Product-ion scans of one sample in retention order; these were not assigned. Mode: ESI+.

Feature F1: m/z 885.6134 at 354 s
133.0951;1.000,
321.2633;0.814,
177.1243;0.538,
89.0656;0.487,
323.2799;0.314,
277.2348;0.253,
322.2668;0.210,
259.2235;0.199,
303.2512;0.198,
339.2746;0.155,
375.2263;0.122,
131.0790;0.120,
87.0497;0.119,
175.1091;0.113

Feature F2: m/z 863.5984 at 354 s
133.0947;1.000,
321.2639;0.896,
177.1246;0.545,
89.0655;0.464,
323.2794;0.380,
861.5757;0.261,
277.2339;0.251,
259.2236;0.224,
322.2673;0.204,
303.2516;0.204,
339.2770;0.164,
221.1535;0.143,
287.1672;0.110,
131.0789;0.109

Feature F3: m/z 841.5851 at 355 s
133.0952;1.000,
321.2635;0.848,
177.1240;0.455,
89.0654;0.408,
323.2807;0.264,
277.2349;0.260,
259.2228;0.240,
322.2682;0.207,
303.2520;0.163,
287.1689;0.136,
339.2750;0.132,
87.0490;0.121,
221.1555;0.118,
155.0813;0.109

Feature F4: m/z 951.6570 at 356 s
133.0949;1.000,
321.2641;0.919,
89.0656;0.527,
177.1246;0.471,
323.2801;0.369,
949.6291;0.340,
277.2362;0.215,
322.2679;0.175,
87.0489;0.169,
339.2772;0.155,
303.2527;0.150,
259.2248;0.139,
327.2239;0.116,
175.1107;0.115

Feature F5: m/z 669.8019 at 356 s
133.0951;1.000,
89.0656;0.596,
321.2635;0.510,
177.1247;0.425,
323.2823;0.242,
259.2233;0.210,
277.2340;0.138,
155.0792;0.138,
87.0495;0.136,
134.0989;0.128,
152.1306;0.126,
161.1403;0.122,
322.2680;0.122,
109.1076;0.105

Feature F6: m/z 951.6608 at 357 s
133.0950;1.000,
323.2798;0.819,
321.2648;0.793,
177.1244;0.579,
89.0656;0.531,
949.6281;0.383,
324.2847;0.174,
277.2356;0.170,
339.2759;0.166,
948.6221;0.156,
259.2220;0.154,
322.2682;0.153,
947.6190;0.137,
303.2521;0.136

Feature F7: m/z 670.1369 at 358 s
133.0954;1.000,
89.0657;0.703,
321.2650;0.652,
177.1235;0.530,
259.2234;0.247,
277.2351;0.200,
323.2785;0.192,
322.2660;0.156,
87.0489;0.135,
134.1009;0.134,
161.1398;0.124,
303.2512;0.116,
155.0822;0.107,
152.1312;0.100

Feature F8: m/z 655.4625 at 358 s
133.0951;1.000,
89.0655;0.630,
321.2642;0.590,
177.1246;0.389,
323.2801;0.375,
277.2371;0.224,
259.2222;0.217,
87.0490;0.181,
147.1280;0.173,
303.2508;0.131,
221.1548;0.126,
322.2680;0.124,
152.1301;0.123,
155.0813;0.101

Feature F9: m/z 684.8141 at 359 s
133.0948;1.000,
321.2637;0.594,
89.0654;0.551,
177.1248;0.382,
323.2794;0.292,
277.2378;0.189,
259.2236;0.154,
322.2656;0.137,
339.2777;0.124,
161.1377;0.115,
175.1097;0.107,
199.1434;0.103,
324.2845;0.101,
351.1838;0.099

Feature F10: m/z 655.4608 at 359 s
133.0952;1.000,
89.0653;0.624,
321.2627;0.612,
323.2810;0.574,
177.1247;0.393,
277.2368;0.266,
87.0497;0.170,
339.2763;0.167,
259.2228;0.152,
322.2679;0.151,
324.2831;0.140,
95.0905;0.122,
213.1624;0.120,
279.2520;0.119

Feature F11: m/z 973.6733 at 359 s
133.0951;1.000,
321.2642;0.767,
177.1237;0.495,
89.0654;0.381,
323.2799;0.326,
339.2770;0.307,
277.2352;0.203,
322.2664;0.146,
303.2528;0.142,
175.1066;0.121,
331.1961;0.114,
259.2243;0.113,
324.2851;0.100,
375.2273;0.100

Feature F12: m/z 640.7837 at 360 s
133.0948;1.000,
89.0648;0.633,
323.2788;0.555,
321.2628;0.554,
177.1244;0.355,
322.2647;0.231,
277.2344;0.226,
259.2253;0.197,
87.0501;0.182,
324.2858;0.146,
295.2444;0.139,
339.2803;0.125,
279.2482;0.121,
121.1099;0.114

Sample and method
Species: Leptospira
Mass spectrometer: maXis
Medium: EMJH
Method: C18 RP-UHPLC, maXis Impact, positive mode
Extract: 10 mL culture volume extracted
Repository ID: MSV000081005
